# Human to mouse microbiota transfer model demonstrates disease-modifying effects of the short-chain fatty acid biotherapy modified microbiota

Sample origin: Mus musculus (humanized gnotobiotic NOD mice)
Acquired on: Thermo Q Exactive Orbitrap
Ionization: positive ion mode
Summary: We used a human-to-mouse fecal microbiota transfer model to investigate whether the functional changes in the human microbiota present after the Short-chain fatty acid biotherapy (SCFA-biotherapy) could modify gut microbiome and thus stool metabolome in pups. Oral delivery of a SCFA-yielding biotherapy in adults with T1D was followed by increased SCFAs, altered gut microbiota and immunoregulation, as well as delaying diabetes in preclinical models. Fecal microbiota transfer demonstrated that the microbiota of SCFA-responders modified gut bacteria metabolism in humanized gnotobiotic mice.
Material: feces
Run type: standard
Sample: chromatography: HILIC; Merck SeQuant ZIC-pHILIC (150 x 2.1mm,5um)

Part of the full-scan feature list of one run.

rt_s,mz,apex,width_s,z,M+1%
975,188.942,8.6e4,59,-,-
975,340.832,8.3e4,7,-,-
976,564.833,8.8e4,11,-,-
977,130.134,9.8e4,76,-,-
977,240.143,7.9e4,64,-,-
977,320.879,7.4e4,12,-,-
978,120.057,2.6e5,12,-,-
978,580.768,9.5e4,6,-,-
978,246.134,8.5e4,56,-,-
978,157.098,7.9e4,48,-,-
979,212.135,1.5e5,12,-,-
979,373.259,8.4e4,18,-,-
980,340.203,1.5e5,20,-,-
980,332.258,8.5e4,11,-,-
981,212.068,1.3e5,11,-,-
981,199.129,7.8e4,11,-,-
981,253.192,7.5e4,15,-,-
982,702.497,8.7e4,12,-,-
983,280.887,7.4e4,5,-,-
984,88.076,1.7e5,94,-,-
984,265.886,1.2e5,6,-,-
984,97.988,7.7e4,44,-,-
984,137.071,7.5e4,18,-,-
984,402.883,7.4e4,11,-,-
985,160.902,1.2e5,84,-,-
987,100.112,2.4e5,58,-,-
988,340.193,1.9e5,17,-,-
988,285.743,1.6e5,14,-,-
988,396.869,1.4e5,23,-,-
988,244.191,9.2e4,17,-,-
988,283.020,1.6e5,19,-,-
988,212.112,1.6e5,8,-,-
988,249.158,7.9e4,34,-,-
989,261.038,2.9e5,18,-,-
989,227.152,9.1e4,8,-,-
989,114.128,8.4e4,56,-,-
990,243.027,2.5e5,19,-,-
990,340.316,2.1e5,11,-,-
990,212.123,1.9e5,24,-,-
990,205.087,8.2e4,31,-,-
991,305.001,9.7e4,19,-,-
991,564.835,7.9e4,9,-,-
992,252.048,2.5e5,58,-,-
993,178.903,2.9e5,187,-,-
993,386.852,7.6e4,10,-,-
994,147.169,1.2e5,21,-,-
995,255.009,9.0e4,24,-,-
996,227.152,1.0e5,8,-,-
996,111.055,7.9e4,34,-,-
997,340.181,1.2e5,8,-,-
997,456.805,9.9e4,17,-,-
997,196.980,8.0e4,19,-,-
998,251.055,1.8e5,59,-,-
998,212.056,1.2e5,6,-,-
998,332.258,9.6e4,8,-,-
998,257.100,7.8e4,23,-,-
999,679.451,7.4e4,9,-,-
1000,212.176,7.7e4,15,-,-
1000,498.342,7.6e4,6,-,-
1000,147.113,7.5e4,13,-,-
1001,304.249,8.7e4,57,-,-
1001,702.496,8.2e4,11,-,-
1003,212.068,1.8e5,14,-,-
1003,359.736,7.9e4,65,-,-
1004,209.069,1.6e5,97,-,-
1004,362.242,1.0e5,25,-,-
1005,682.521,7.3e4,6,-,-
1006,340.191,1.9e5,9,-,-
1007,228.233,7.5e4,49,-,-
1007,261.122,7.4e4,5,-,-
1009,193.134,9.2e4,112,-,-
1009,208.170,8.2e4,9,-,-
1010,212.112,1.9e5,41,-,-
1010,240.132,1.0e5,203,-,-
1010,462.851,7.7e4,9,-,-
1011,212.057,2.4e5,12,-,-
1011,340.181,2.4e5,9,2,43
1011,340.327,2.0e5,15,-,-
1011,212.139,8.7e4,7,-,-
1011,346.858,8.6e4,48,-,-
1011,224.186,7.7e4,81,-,-
1013,312.883,9.2e4,8,-,-
1014,453.224,7.8e4,10,-,-
1014,106.972,7.5e4,80,-,-
1015,227.199,1.1e5,42,-,-
1015,320.879,8.3e4,32,-,-
1015,280.887,7.8e4,26,-,-
1016,218.896,4.1e5,190,-,-
1016,102.128,3.9e5,39,-,-
1016,392.827,1.1e5,14,-,-
1016,187.145,7.5e4,51,-,-
1017,343.307,1.8e5,29,-,-
1017,324.860,1.3e5,64,-,-
1017,228.123,9.0e4,53,-,-
1017,167.107,7.8e4,39,-,-
1017,182.154,7.4e4,52,-,-
1018,421.174,9.6e4,17,-,-
1018,111.056,7.7e4,77,-,-
1020,392.288,1.1e5,24,-,-
1021,456.805,9.6e4,43,-,-
